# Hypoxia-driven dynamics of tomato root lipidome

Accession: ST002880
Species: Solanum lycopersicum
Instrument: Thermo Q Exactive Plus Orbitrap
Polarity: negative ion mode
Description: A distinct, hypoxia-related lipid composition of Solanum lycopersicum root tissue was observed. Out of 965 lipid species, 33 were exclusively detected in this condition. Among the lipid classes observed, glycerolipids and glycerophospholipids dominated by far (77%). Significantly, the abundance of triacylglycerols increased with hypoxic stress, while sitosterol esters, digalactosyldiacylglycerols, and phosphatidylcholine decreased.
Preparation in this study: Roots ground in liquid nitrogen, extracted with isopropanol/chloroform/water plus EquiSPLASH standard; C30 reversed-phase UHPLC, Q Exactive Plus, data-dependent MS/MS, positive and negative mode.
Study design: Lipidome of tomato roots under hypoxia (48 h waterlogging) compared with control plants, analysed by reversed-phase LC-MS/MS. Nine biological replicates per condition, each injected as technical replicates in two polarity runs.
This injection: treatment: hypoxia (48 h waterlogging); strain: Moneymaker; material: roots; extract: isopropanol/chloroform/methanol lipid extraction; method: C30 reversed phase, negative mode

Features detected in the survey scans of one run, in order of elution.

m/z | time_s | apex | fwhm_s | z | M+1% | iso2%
160.973 | 101 | 4.7e5 | 67 | - | - | -
115.915 | 101 | 1.8e5 | 32 | - | - | -
332.827 | 101 | 1.6e5 | 59 | - | - | -
343.853 | 101 | 1.1e5 | 131 | - | - | -
229.181 | 101 | 1.1e5 | 24 | - | - | -
215.846 | 101 | 9.8e4 | 85 | - | - | -
159.039 | 101 | 9.5e4 | 27 | - | - | -
144.959 | 101 | 8.2e4 | 22 | - | - | -
188.100 | 101 | 7.8e4 | 19 | - | - | -
163.921 | 101 | 6.9e4 | 54 | - | - | -
163.039 | 101 | 6.6e4 | 38 | - | - | -
128.034 | 101 | 6.1e4 | 13 | - | - | -
180.973 | 103 | 3.0e5 | 177 | - | - | -
160.935 | 103 | 2.6e5 | 101 | - | - | -
351.091 | 103 | 1.4e5 | 22 | - | - | -
178.977 | 103 | 1.3e5 | 42 | - | - | -
340.860 | 103 | 1.2e5 | 120 | - | - | -
277.145 | 103 | 1.1e5 | 24 | - | - | -
297.171 | 103 | 1.1e5 | 24 | - | - | -
563.319 | 103 | 9.5e4 | 27 | - | - | -
351.221 | 103 | 7.0e4 | 13 | - | - | -
299.223 | 103 | 6.4e4 | 18 | - | - | -
393.250 | 103 | 5.9e4 | 13 | - | - | -
299.150 | 105 | 2.5e5 | 22 | 1 | 19 | -
115.878 | 105 | 1.6e5 | 40 | - | - | -
183.897 | 105 | 1.4e5 | 30 | - | - | -
431.148 | 105 | 1.3e5 | 14 | - | - | -
144.865 | 105 | 1.2e5 | 42 | - | - | -
154.973 | 105 | 1.1e5 | 161 | - | - | -
134.926 | 105 | 1.1e5 | 66 | - | - | -
174.828 | 105 | 8.8e4 | 14 | - | - | -
383.223 | 105 | 8.3e4 | 26 | - | - | -
116.886 | 105 | 8.0e4 | 41 | - | - | -
129.878 | 105 | 7.3e4 | 22 | - | - | -
170.832 | 106 | 5.5e5 | 13 | - | - | -
146.938 | 106 | 5.4e5 | 6 | - | - | -
146.922 | 106 | 5.2e5 | 233 | - | - | -
132.867 | 106 | 4.7e5 | 13 | - | - | -
227.894 | 106 | 3.2e5 | 8 | - | - | -
168.835 | 106 | 3.1e5 | 18 | - | - | -
148.918 | 106 | 3.1e5 | 200 | - | - | -
157.862 | 106 | 2.9e5 | 13 | - | - | -
251.165 | 106 | 2.8e5 | 6 | - | - | -
397.227 | 106 | 2.8e5 | 10 | 1 | 25 | -
239.949 | 106 | 2.7e5 | 13 | - | - | -
163.839 | 106 | 2.6e5 | 13 | - | - | -
255.822 | 106 | 2.5e5 | 6 | - | - | -
201.802 | 106 | 2.5e5 | 8 | - | - | -
257.819 | 106 | 2.4e5 | 6 | - | - | -
249.978 | 106 | 2.3e5 | 11 | - | - | -
172.829 | 106 | 2.1e5 | 18 | - | - | -
196.921 | 106 | 2.0e5 | 394 | - | - | -
101.923 | 106 | 1.9e5 | 181 | - | - | -
347.060 | 106 | 1.9e5 | 13 | - | - | -
122.893 | 106 | 1.5e5 | 14 | - | - | -
314.968 | 106 | 1.4e5 | 25 | - | - | -
112.988 | 106 | 1.4e5 | 48 | - | - | -
269.044 | 106 | 1.4e5 | 13 | - | - | -
181.889 | 106 | 1.1e5 | 53 | - | - | -
265.851 | 106 | 1.1e5 | 13 | - | - | -
150.889 | 106 | 1.1e5 | 21 | - | - | -
173.868 | 106 | 1.0e5 | 18 | - | - | -
362.876 | 106 | 9.9e4 | 21 | - | - | -
187.941 | 106 | 9.6e4 | 16 | - | - | -
233.930 | 106 | 9.5e4 | 14 | - | - | -
259.816 | 106 | 9.5e4 | 10 | - | - | -
116.932 | 106 | 9.4e4 | 27 | - | - | -
365.159 | 106 | 8.9e4 | 8 | - | - | -
159.982 | 106 | 8.6e4 | 16 | - | - | -
362.971 | 106 | 7.9e4 | 22 | - | - | -
175.865 | 106 | 7.7e4 | 21 | - | - | -
176.912 | 106 | 6.5e4 | 24 | - | - | -
331.829 | 106 | 6.4e4 | 57 | - | - | -
169.863 | 106 | 6.1e4 | 14 | - | - | -
167.833 | 106 | 5.8e4 | 11 | - | - | -
100.945 | 106 | 5.6e4 | 43 | - | - | -
102.940 | 106 | 5.2e4 | 83 | - | - | -
221.154 | 108 | 5.2e5 | 21 | 1 | 14 | -
147.920 | 108 | 3.9e5 | 361 | - | - | -
271.065 | 108 | 3.3e5 | 18 | - | - | -
562.315 | 108 | 3.0e5 | 29 | - | - | -
474.263 | 108 | 2.8e5 | 26 | 1 | 28 | -
316.062 | 108 | 2.6e5 | 18 | - | - | -
415.318 | 108 | 1.6e5 | 24 | - | - | -
310.178 | 108 | 1.4e5 | 16 | - | - | -
291.201 | 109 | 2.5e5 | 26 | 1 | 20 | -
102.931 | 109 | 2.1e5 | 85 | - | - | -
295.228 | 109 | 1.3e5 | 30 | - | - | -
144.928 | 109 | 1.2e5 | 29 | - | - | -
158.968 | 109 | 1.1e5 | 22 | - | - | -
158.969 | 109 | 9.0e4 | 11 | - | - | -
595.289 | 109 | 8.4e4 | 21 | - | - | -
132.927 | 109 | 5.8e4 | 77 | - | - | -
131.914 | 111 | 4.9e5 | 183 | 1 | 11 | -
117.924 | 111 | 2.5e5 | 138 | - | - | -
115.916 | 111 | 2.0e5 | 42 | - | - | -
115.924 | 111 | 1.8e5 | 386 | - | - | -
145.926 | 113 | 2.8e5 | 241 | - | - | -
281.176 | 113 | 7.8e4 | 26 | - | - | -
112.998 | 113 | 7.7e4 | 72 | - | - | -
158.909 | 113 | 5.7e4 | 102 | - | - | -
130.928 | 116 | 4.4e5 | 64 | - | - | -
358.977 | 116 | 2.7e5 | 25 | 1 | 18 | 86
146.927 | 116 | 2.4e5 | 241 | - | - | -
160.917 | 116 | 2.2e5 | 27 | - | - | -
190.921 | 116 | 2.0e5 | 234 | - | - | -
193.931 | 116 | 1.1e5 | 208 | - | - | -
380.094 | 116 | 1.0e5 | 19 | - | - | -
158.981 | 116 | 7.4e4 | 11 | - | - | -
115.960 | 117 | 1.7e5 | 34 | - | - | -
148.938 | 117 | 1.6e5 | 102 | - | - | -
115.923 | 117 | 1.2e5 | 49 | - | - | -
150.933 | 117 | 7.7e4 | 115 | - | - | -
132.972 | 117 | 5.1e4 | 42 | - | - | -
144.928 | 119 | 1.2e5 | 21 | - | - | -
112.980 | 119 | 9.2e4 | 18 | - | - | -
172.097 | 119 | 5.7e4 | 35 | - | - | -
291.161 | 121 | 2.4e5 | 27 | - | - | -
108.933 | 122 | 5.5e4 | 18 | - | - | -
295.138 | 124 | 5.3e4 | 26 | - | - | -
373.169 | 125 | 7.7e4 | 22 | - | - | -
115.916 | 127 | 1.3e5 | 16 | - | - | -
527.319 | 129 | 5.3e4 | 34 | - | - | -
112.981 | 130 | 8.4e4 | 24 | - | - | -
197.807 | 132 | 5.3e5 | 8 | - | - | -
205.839 | 132 | 2.5e5 | 8 | - | - | -
199.804 | 132 | 2.2e5 | 8 | - | - | -
293.870 | 132 | 2.1e5 | 53 | - | - | -
321.814 | 132 | 1.7e5 | 13 | - | - | -
155.865 | 132 | 8.9e4 | 14 | - | - | -
112.946 | 132 | 7.5e4 | 37 | - | - | -
242.176 | 132 | 6.0e4 | 24 | - | - | -
169.863 | 132 | 6.0e4 | 22 | - | - | -
255.822 | 132 | 5.5e4 | 11 | - | - | -
119.034 | 132 | 5.2e4 | 83 | - | - | -
213.113 | 132 | 5.2e4 | 37 | - | - | -
195.810 | 133 | 3.5e5 | 6 | - | - | -
305.216 | 133 | 2.1e5 | 29 | - | - | -
207.836 | 133 | 1.8e5 | 8 | - | - | -
293.212 | 133 | 1.6e5 | 35 | 1 | 22 | -
143.936 | 133 | 7.2e4 | 85 | - | - | -
723.381 | 133 | 6.3e4 | 24 | - | - | -
538.316 | 133 | 5.5e4 | 34 | - | - | -
326.188 | 135 | 1.7e5 | 38 | - | - | -
441.253 | 135 | 1.0e5 | 21 | - | - | -
426.265 | 135 | 8.6e4 | 29 | - | - | -
314.861 | 135 | 7.2e4 | 227 | - | - | -
341.143 | 135 | 5.5e4 | 26 | - | - | -
526.315 | 138 | 2.3e5 | 29 | - | - | -
115.915 | 138 | 1.6e5 | 22 | - | - | -
115.880 | 138 | 1.2e5 | 43 | - | - | -
144.917 | 138 | 1.1e5 | 22 | - | - | -
144.867 | 138 | 7.7e4 | 43 | - | - | -
472.271 | 138 | 5.6e4 | 30 | - | - | -
115.960 | 140 | 1.2e5 | 13 | - | - | -
144.980 | 140 | 8.6e4 | 13 | - | - | -
485.279 | 140 | 6.6e4 | 18 | - | - | -
450.263 | 140 | 5.6e4 | 30 | - | - | -
101.940 | 141 | 3.3e5 | 150 | - | - | -
144.928 | 141 | 1.2e5 | 24 | - | - | -
295.867 | 141 | 7.3e4 | 26 | - | - | -
119.931 | 141 | 6.7e4 | 24 | - | - | -
529.304 | 141 | 5.7e4 | 26 | - | - | -
250.145 | 143 | 3.7e5 | 24 | 1 | 15 | -
438.263 | 143 | 2.0e5 | 26 | 1 | 26 | -
297.244 | 143 | 6.5e4 | 34 | - | - | -
585.344 | 148 | 1.7e5 | 26 | 1 | 47 | -
194.929 | 148 | 1.6e5 | 276 | - | - | -
116.932 | 148 | 5.9e4 | 16 | - | - | -
130.928 | 149 | 3.5e5 | 78 | - | - | -
571.289 | 149 | 3.5e5 | 19 | 1 | 23 | 5
342.855 | 149 | 3.2e5 | 459 | - | - | -
243.197 | 149 | 9.1e4 | 32 | - | - | -
251.165 | 149 | 5.3e4 | 19 | - | - | -
146.930 | 151 | 1.1e5 | 166 | - | - | -
389.180 | 151 | 7.5e4 | 27 | - | - | -
100.925 | 156 | 4.4e5 | 6 | - | - | -
383.187 | 156 | 2.4e5 | 30 | 1 | 25 | -
269.212 | 156 | 1.6e5 | 37 | - | - | -
257.909 | 157 | 3.3e5 | 140 | - | - | -
213.918 | 157 | 1.5e5 | 128 | - | - | -
187.926 | 157 | 1.0e5 | 122 | - | - | -
116.924 | 157 | 7.8e4 | 10 | - | - | -
195.931 | 157 | 6.4e4 | 102 | - | - | -
578.347 | 157 | 5.2e4 | 19 | - | - | -
371.886 | 159 | 5.9e4 | 30 | - | - | -
112.980 | 161 | 7.6e4 | 30 | - | - | -
548.300 | 162 | 6.0e4 | 34 | - | - | -
115.915 | 164 | 1.4e5 | 45 | - | - | -
144.916 | 164 | 1.1e5 | 53 | - | - | -
319.232 | 167 | 1.2e5 | 24 | - | - | -
144.980 | 167 | 7.4e4 | 21 | - | - | -
483.273 | 169 | 2.2e5 | 14 | 1 | 26 | -
116.931 | 169 | 6.3e4 | 11 | - | - | -
287.904 | 170 | 9.5e4 | 126 | - | - | -
443.349 | 170 | 8.0e4 | 26 | - | - | -
339.200 | 172 | 5.6e5 | 40 | 1 | 21 | 8
337.206 | 172 | 3.0e5 | 14 | 1 | 19 | -
115.879 | 172 | 1.4e5 | 48 | - | - | -
433.236 | 172 | 1.2e5 | 62 | - | - | -
